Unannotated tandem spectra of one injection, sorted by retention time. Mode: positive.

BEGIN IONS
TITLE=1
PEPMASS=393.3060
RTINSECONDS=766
93.038 2
121.032 13
122.036 6
149.029 100
150.031 51
151.035 6
END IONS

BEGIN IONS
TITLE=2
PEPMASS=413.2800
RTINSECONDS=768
88.025 8
93.070 3
97.072 3
116.057 15
132.084 3
144.065 3
153.139 3
157.099 3
159.126 4
171.011 18
172.119 6
174.123 4
174.136 4
183.125 3
185.123 3
189.022 100
190.024 3
208.097 4
222.887 3
224.055 3
229.967 9
242.056 4
248.224 3
301.147 75
302.153 10
326.969 13
396.326 5
413.275 22
END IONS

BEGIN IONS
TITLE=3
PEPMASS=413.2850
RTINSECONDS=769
72.050 3
73.053 3
79.072 4
88.025 4
95.089 4
116.058 15
116.076 3
118.074 5
128.037 3
133.019 4
158.098 12
166.973 4
171.010 24
186.216 15
189.021 100
191.100 3
231.265 4
300.200 6
301.146 81
302.151 13
302.176 9
303.158 9
304.083 2
326.972 17
331.729 3
337.208 4
381.232 7
401.200 2
END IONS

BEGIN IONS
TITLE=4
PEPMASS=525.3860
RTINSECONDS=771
208.149 1
323.228 5
339.223 1
341.236 1
381.270 32
382.274 6
383.277 1
525.387 100
END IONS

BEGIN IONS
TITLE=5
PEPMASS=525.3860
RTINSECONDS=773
323.228 4
324.228 1
339.218 1
341.240 1
381.270 35
382.271 6
383.273 1
525.387 100
END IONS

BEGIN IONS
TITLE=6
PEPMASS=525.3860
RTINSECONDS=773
323.228 4
324.232 1
341.236 1
381.270 33
382.273 7
525.388 100
END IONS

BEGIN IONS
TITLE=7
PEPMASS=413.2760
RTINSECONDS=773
116.055 20
118.070 10
132.085 14
146.066 8
150.051 7
166.120 11
172.101 7
182.106 8
184.113 18
189.022 38
194.152 15
200.119 8
208.087 8
270.286 6
281.146 7
284.133 15
284.239 7
301.147 34
326.970 100
327.966 18
327.989 18
328.973 12
338.350 9
344.236 8
366.426 7
389.744 7
399.001 10
413.282 14
END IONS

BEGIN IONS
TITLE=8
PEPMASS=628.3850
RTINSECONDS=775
134.064 29
136.044 55
137.047 4
248.171 5
404.133 100
405.136 22
516.260 61
517.265 19
518.266 2
628.388 50
END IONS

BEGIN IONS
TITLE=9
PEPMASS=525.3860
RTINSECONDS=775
166.992 1
174.131 1
208.146 1
213.993 1
283.265 1
323.226 2
324.229 1
381.269 23
382.275 3
383.274 1
525.388 100
END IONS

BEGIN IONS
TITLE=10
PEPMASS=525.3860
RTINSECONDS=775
91.058 1
166.992 1
208.151 1
213.989 1
215.165 1
215.981 1
323.227 2
339.218 1
381.269 29
382.270 5
383.280 1
525.387 100
END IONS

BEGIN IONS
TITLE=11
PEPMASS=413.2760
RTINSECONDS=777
73.049 21
86.094 8
88.027 11
105.069 18
116.056 72
118.054 29
118.074 8
119.089 10
131.079 9
132.085 12
135.025 9
147.070 9
151.036 10
165.045 7
170.089 7
172.125 7
200.010 11
200.149 16
214.168 16
242.065 15
301.021 9
302.074 8
310.131 9
326.975 100
327.959 11
327.983 14
340.204 7
380.247 21
END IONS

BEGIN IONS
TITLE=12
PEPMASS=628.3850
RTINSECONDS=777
134.064 29
136.043 56
137.046 3
248.171 5
404.133 100
405.136 22
406.139 2
516.260 61
517.264 18
628.387 53
END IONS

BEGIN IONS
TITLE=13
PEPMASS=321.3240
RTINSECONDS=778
67.060 18
69.072 25
77.041 16
79.058 35
81.074 48
83.087 32
91.059 10
93.075 38
95.089 100
97.104 25
107.091 32
109.103 24
111.120 9
121.104 18
123.120 9
135.118 7
144.087 6
191.008 7
205.021 9
207.036 7
248.993 61
265.028 63
266.036 14
266.999 14
267.032 7
281.058 41
282.062 13
299.072 7
END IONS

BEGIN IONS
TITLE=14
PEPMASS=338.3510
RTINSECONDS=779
67.058 22
69.073 62
71.089 10
72.085 10
77.042 20
79.058 60
81.073 80
83.052 8
83.089 100
85.105 8
86.064 17
91.058 33
93.073 96
95.089 91
96.091 9
97.068 47
97.105 81
100.080 28
107.089 65
109.105 36
111.084 30
111.120 12
114.095 20
121.105 44
123.121 9
125.100 16
135.121 35
149.138 14
END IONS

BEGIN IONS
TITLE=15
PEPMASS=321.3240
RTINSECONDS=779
67.057 26
69.074 27
77.041 31
79.058 45
80.063 11
81.074 73
83.089 47
91.055 26
93.073 60
95.089 100
96.093 8
97.068 23
97.105 40
105.073 7
107.088 34
108.090 7
109.104 45
111.120 15
121.106 31
135.123 25
149.142 7
205.021 10
248.996 25
249.991 9
250.980 7
265.026 23
281.057 26
282.061 11
END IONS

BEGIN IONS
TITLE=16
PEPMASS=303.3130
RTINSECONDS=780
67.056 19
77.044 52
78.051 6
79.058 56
80.062 15
81.074 46
82.074 6
88.080 16
91.059 84
93.074 100
94.076 5
95.091 60
96.091 6
105.074 11
107.090 20
109.104 21
118.085 7
121.107 27
123.121 12
135.121 33
149.138 17
178.973 5
205.023 7
240.946 8
248.997 12
250.967 7
256.275 27
265.025 5
END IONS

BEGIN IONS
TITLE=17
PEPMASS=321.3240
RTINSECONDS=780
67.057 21
69.073 44
71.089 5
77.043 22
79.057 50
81.074 84
83.056 7
83.089 57
84.094 4
91.058 14
93.073 47
95.090 100
96.091 8
97.105 37
107.090 32
109.105 34
110.107 6
111.122 6
121.104 20
123.121 7
135.120 14
149.139 10
248.995 25
249.997 9
250.963 4
265.026 26
281.058 15
282.054 7
END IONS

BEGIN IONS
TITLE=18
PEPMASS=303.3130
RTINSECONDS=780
67.057 4
77.041 23
79.057 37
81.072 43
88.081 18
91.058 67
92.061 6
93.074 100
94.076 7
95.090 45
96.089 5
105.074 17
107.089 48
108.087 4
109.105 13
121.106 29
122.088 4
135.122 28
149.138 13
163.161 8
178.974 4
205.026 3
212.248 4
248.989 10
256.277 5
265.031 6
267.001 4
290.183 5
END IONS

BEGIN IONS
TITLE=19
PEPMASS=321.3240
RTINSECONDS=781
67.057 33
69.073 31
73.051 6
77.042 25
79.058 60
81.072 99
82.075 7
83.088 59
91.057 28
93.074 44
95.090 100
96.093 13
97.069 12
97.104 41
107.089 31
109.104 36
111.085 13
111.120 8
121.105 22
123.119 8
135.121 24
149.137 7
205.026 12
207.035 8
248.995 34
265.028 23
266.028 7
281.062 13
END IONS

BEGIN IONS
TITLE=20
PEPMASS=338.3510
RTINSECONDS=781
67.058 22
69.073 65
71.089 12
72.084 10
77.042 22
79.057 60
81.073 79
83.053 11
83.089 100
85.105 12
86.064 20
86.100 10
91.058 34
93.073 99
95.089 93
97.068 53
97.105 87
100.079 35
107.089 63
109.105 38
111.084 35
111.120 16
114.095 19
121.105 50
125.100 13
135.121 35
149.138 19
296.339 9
END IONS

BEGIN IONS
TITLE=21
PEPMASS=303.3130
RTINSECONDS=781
67.058 5
77.041 24
79.058 45
79.075 12
81.073 52
83.091 5
88.079 7
91.059 58
93.072 100
94.078 13
95.088 45
105.070 11
107.089 48
107.107 8
109.106 21
119.089 11
121.107 53
135.120 33
137.141 5
149.136 6
149.145 5
163.153 5
192.985 7
220.963 5
248.993 9
250.964 6
256.267 10
267.012 6
END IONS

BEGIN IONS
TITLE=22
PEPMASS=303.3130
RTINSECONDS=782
67.058 9
77.045 38
78.046 9
79.057 72
81.075 54
88.081 100
91.059 99
93.074 99
94.076 9
95.089 92
97.105 10
105.074 24
107.089 73
108.089 10
109.104 26
121.105 65
135.122 56
149.136 31
187.074 11
205.024 12
230.922 9
249.001 19
249.987 27
253.983 9
256.266 18
257.280 13
265.028 39
267.007 9
END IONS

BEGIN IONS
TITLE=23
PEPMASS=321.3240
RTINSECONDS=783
65.042 10
67.059 25
69.073 25
77.042 22
79.058 31
81.074 52
83.089 50
91.057 11
93.074 40
95.089 75
97.106 25
105.072 17
107.090 21
109.105 28
111.084 10
121.105 29
191.004 14
205.025 15
207.038 14
248.996 100
249.996 14
250.988 21
265.030 70
266.027 25
267.027 21
281.060 45
282.058 10
314.374 16
END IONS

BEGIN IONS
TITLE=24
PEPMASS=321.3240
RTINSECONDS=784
67.058 8
69.072 12
73.049 13
79.059 15
81.074 25
83.089 19
91.057 7
93.074 17
95.088 29
97.103 11
107.089 9
109.104 18
121.106 13
135.122 7
191.009 11
192.988 10
203.002 7
205.026 20
207.037 15
248.997 100
249.996 24
250.971 10
250.991 14
265.027 89
266.028 10
267.013 6
281.059 44
282.055 7
END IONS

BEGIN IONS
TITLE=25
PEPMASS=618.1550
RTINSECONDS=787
617.151 100
617.220 1
617.460 1
618.151 64
END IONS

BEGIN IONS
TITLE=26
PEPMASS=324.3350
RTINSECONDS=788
84.084 2
86.100 51
87.103 2
140.112 2
142.127 3
156.144 3
170.159 1
250.996 1
267.015 1
324.334 100
END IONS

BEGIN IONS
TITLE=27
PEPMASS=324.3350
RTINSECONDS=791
69.073 1
85.100 1
86.100 43
87.103 3
95.085 2
112.078 1
140.111 2
142.127 2
156.143 3
248.987 1
250.994 3
267.008 2
267.034 1
268.983 1
324.333 100
END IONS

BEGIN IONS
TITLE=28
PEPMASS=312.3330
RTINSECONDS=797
71.091 1
72.048 4
88.080 1
95.089 1
100.080 2
102.095 6
116.111 10
117.115 1
130.126 5
144.143 2
158.160 1
312.334 100
END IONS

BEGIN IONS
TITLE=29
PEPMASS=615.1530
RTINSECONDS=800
147.071 1
149.070 1
221.090 1
223.090 1
267.016 1
268.004 1
269.003 1
270.002 1
283.045 1
357.075 1
363.188 1
615.152 100
END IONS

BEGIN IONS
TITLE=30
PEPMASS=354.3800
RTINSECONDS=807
57.073 2
71.090 3
73.051 1
74.062 4
81.075 2
83.089 2
87.044 1
88.079 18
100.080 2
102.094 16
103.098 1
108.089 1
116.110 6
118.066 2
130.128 2
144.144 1
158.099 3
174.132 1
186.190 60
187.197 6
242.251 1
250.976 2
256.267 1
267.012 1
270.285 1
312.330 2
318.133 2
354.381 100
END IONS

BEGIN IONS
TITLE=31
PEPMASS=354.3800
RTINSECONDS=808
71.090 4
73.050 3
74.065 3
79.060 1
85.104 2
88.080 18
102.095 11
116.108 6
174.129 2
186.191 73
186.227 2
187.195 7
188.185 5
189.199 2
252.954 1
268.012 3
268.119 1
298.316 2
321.108 2
341.196 2
354.381 100
END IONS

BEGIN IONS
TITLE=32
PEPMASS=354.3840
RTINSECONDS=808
74.064 2
77.007 4
79.051 8
85.105 4
88.080 25
95.086 6
96.092 2
97.050 2
102.089 7
102.099 14
111.067 2
116.110 4
123.035 2
149.137 4
153.861 2
166.992 6
186.052 3
186.189 69
186.230 5
187.193 16
227.129 3
250.975 4
256.266 5
267.226 6
284.305 5
312.333 3
344.244 2
354.382 100
END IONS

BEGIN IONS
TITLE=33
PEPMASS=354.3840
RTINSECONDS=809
73.050 6
81.076 3
83.089 3
88.079 16
93.073 3
95.087 4
97.052 2
102.094 17
103.101 3
116.109 4
118.070 2
132.164 3
158.101 3
186.189 69
186.225 3
187.193 13
200.207 3
228.235 3
234.091 4
250.973 7
252.969 3
256.263 3
267.005 8
268.081 2
268.984 2
284.303 15
316.935 2
354.379 100
END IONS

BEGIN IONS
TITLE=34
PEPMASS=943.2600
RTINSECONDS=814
151.044 1
179.995 1
223.072 1
237.088 1
239.085 1
267.000 1
343.020 1
344.009 1
357.081 1
943.259 100
END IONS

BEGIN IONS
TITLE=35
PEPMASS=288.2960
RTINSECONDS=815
70.013 3
70.070 22
71.067 6
83.076 4
87.035 4
88.079 100
89.081 7
106.090 59
107.066 2
108.093 3
109.105 2
123.918 2
125.082 5
147.112 4
150.072 15
158.094 2
173.084 4
174.137 3
176.991 6
186.094 2
195.002 3
207.027 3
244.273 6
250.974 7
270.281 5
270.295 5
274.219 2
288.294 37
END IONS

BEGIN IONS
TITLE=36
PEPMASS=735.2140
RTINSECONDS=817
111.078 3
131.074 1
132.083 2
134.106 1
165.147 1
174.132 6
175.146 4
191.043 1
193.058 1
207.077 1
209.070 4
214.173 2
237.085 4
238.088 7
238.159 1
239.081 7
240.080 4
241.080 3
254.124 1
313.283 2
321.148 1
388.304 1
460.128 2
466.265 1
474.394 2
559.429 1
560.422 1
735.215 100
END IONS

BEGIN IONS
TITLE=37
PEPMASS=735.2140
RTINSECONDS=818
61.990 1
109.095 1
165.096 1
167.998 1
174.135 4
175.136 3
193.060 2
209.051 1
211.070 1
214.162 2
215.170 1
224.076 1
236.160 3
237.086 6
238.087 3
239.084 4
240.073 1
266.276 1
277.156 1
282.063 1
323.188 1
448.273 1
474.368 1
481.267 2
672.297 2
693.612 1
733.650 2
735.214 100
END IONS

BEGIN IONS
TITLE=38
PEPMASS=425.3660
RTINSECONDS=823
77.040 3
79.057 3
81.073 10
82.078 3
91.057 4
93.073 5
95.089 4
105.076 3
107.090 5
109.106 10
119.090 9
121.068 7
121.105 4
122.074 3
136.092 8
137.100 20
138.103 6
149.102 3
164.089 11
165.096 100
166.100 24
175.080 3
177.130 3
189.094 3
203.113 14
204.112 3
205.129 7
425.369 59
END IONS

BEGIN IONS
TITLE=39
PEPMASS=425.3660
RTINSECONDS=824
79.058 4
81.072 6
91.059 3
92.062 3
93.073 9
95.088 6
107.088 3
108.097 3
109.105 10
119.091 6
120.090 2
121.070 6
121.108 5
135.119 3
136.092 11
137.100 16
138.101 5
149.136 3
164.088 10
165.095 100
166.099 15
196.980 3
203.112 10
205.119 8
205.134 4
206.130 5
217.125 2
425.368 78
END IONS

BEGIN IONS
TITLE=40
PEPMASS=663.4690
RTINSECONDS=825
327.085 31
328.089 4
383.149 57
384.150 10
439.212 86
440.216 16
495.276 100
496.278 26
497.291 3
551.341 10
552.343 3
END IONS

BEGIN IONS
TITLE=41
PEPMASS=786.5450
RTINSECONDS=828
124.091 100
125.093 5
327.085 4
383.149 16
384.151 3
439.212 46
440.215 9
495.276 97
496.279 28
497.281 3
551.340 32
552.344 10
607.404 8
608.410 2
END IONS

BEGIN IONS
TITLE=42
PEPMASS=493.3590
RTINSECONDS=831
57.071 4
109.106 16
123.050 2
127.116 57
128.118 10
153.077 4
154.073 3
168.063 3
215.035 10
231.050 8
233.031 5
241.105 3
251.055 8
308.179 2
321.043 6
327.085 100
327.261 23
328.088 9
328.276 4
361.129 3
383.148 18
383.181 4
384.162 5
395.083 3
413.334 3
439.195 13
439.230 7
440.230 5
END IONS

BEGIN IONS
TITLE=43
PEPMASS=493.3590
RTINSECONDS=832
79.056 4
109.106 11
127.116 48
128.122 3
129.114 2
233.032 4
251.048 6
271.061 3
327.086 100
327.262 19
328.086 15
328.266 9
349.240 9
382.846 2
383.148 33
413.328 3
440.219 3
465.227 3
END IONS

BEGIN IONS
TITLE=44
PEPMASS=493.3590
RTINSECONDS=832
91.057 3
109.108 13
127.116 21
166.093 3
233.050 2
251.058 7
327.086 100
327.258 16
328.093 11
383.148 21
384.155 9
440.219 4
END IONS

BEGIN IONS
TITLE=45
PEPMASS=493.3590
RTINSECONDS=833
57.072 3
67.062 4
105.073 3
109.107 7
121.103 4
127.115 20
128.118 3
153.083 3
251.052 7
327.086 100
327.263 8
328.091 13
383.148 19
384.147 6
413.028 3
439.213 9
END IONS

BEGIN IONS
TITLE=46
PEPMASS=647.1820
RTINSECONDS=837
95.092 1
109.099 1
135.082 1
149.072 1
174.100 2
199.140 1
241.083 2
289.186 1
311.137 1
313.291 1
327.080 2
328.077 1
341.024 1
351.708 1
357.074 2
381.146 3
383.157 4
384.154 1
439.208 9
495.277 9
496.271 5
527.774 2
551.329 1
559.336 1
572.415 1
599.450 1
633.435 1
647.180 100
END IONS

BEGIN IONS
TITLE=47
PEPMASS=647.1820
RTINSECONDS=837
145.106 1
153.099 1
181.166 1
185.134 1
187.151 1
194.996 2
238.089 1
246.045 2
283.061 1
291.095 1
311.305 1
327.092 2
328.098 1
358.086 1
379.167 1
383.146 4
405.164 2
416.189 1
439.206 8
440.227 1
495.280 10
496.274 4
538.891 1
579.054 1
631.310 1
635.687 2
645.497 1
647.180 100
END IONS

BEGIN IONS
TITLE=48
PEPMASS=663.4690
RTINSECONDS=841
251.055 2
327.086 29
328.086 4
383.148 43
384.151 8
439.212 73
440.214 18
495.277 100
496.280 23
497.286 2
551.339 10
552.351 3
END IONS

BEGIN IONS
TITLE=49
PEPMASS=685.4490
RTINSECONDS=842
90.983 2
95.092 2
97.108 3
135.088 1
164.161 1
200.046 2
203.151 2
215.168 2
242.056 2
255.236 1
268.131 1
289.192 2
295.158 2
304.244 3
351.184 2
384.334 2
385.095 2
386.261 1
407.189 1
469.303 3
471.297 5
503.281 2
504.294 2
535.234 1
535.315 2
548.487 2
640.589 2
685.447 100
END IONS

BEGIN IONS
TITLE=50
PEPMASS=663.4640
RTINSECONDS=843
327.084 32
328.088 3
383.149 44
384.152 5
439.212 83
440.217 21
441.211 2
495.276 100
496.279 24
497.285 5
551.346 9
552.341 4
663.461 2
END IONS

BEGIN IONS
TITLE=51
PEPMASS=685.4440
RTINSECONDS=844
116.059 6
123.123 6
131.087 4
165.067 3
167.992 4
174.129 3
207.105 4
211.058 7
237.072 4
242.058 11
273.198 4
288.283 4
293.142 5
306.755 4
319.271 5
333.216 4
349.193 4
389.213 4
412.297 4
417.254 6
474.332 4
487.228 4
508.337 4
535.305 7
536.240 4
538.301 6
626.470 4
685.452 100
END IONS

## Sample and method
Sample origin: Rhizoctonia solani
Instrument: Xevo G2 Q-Tof
Study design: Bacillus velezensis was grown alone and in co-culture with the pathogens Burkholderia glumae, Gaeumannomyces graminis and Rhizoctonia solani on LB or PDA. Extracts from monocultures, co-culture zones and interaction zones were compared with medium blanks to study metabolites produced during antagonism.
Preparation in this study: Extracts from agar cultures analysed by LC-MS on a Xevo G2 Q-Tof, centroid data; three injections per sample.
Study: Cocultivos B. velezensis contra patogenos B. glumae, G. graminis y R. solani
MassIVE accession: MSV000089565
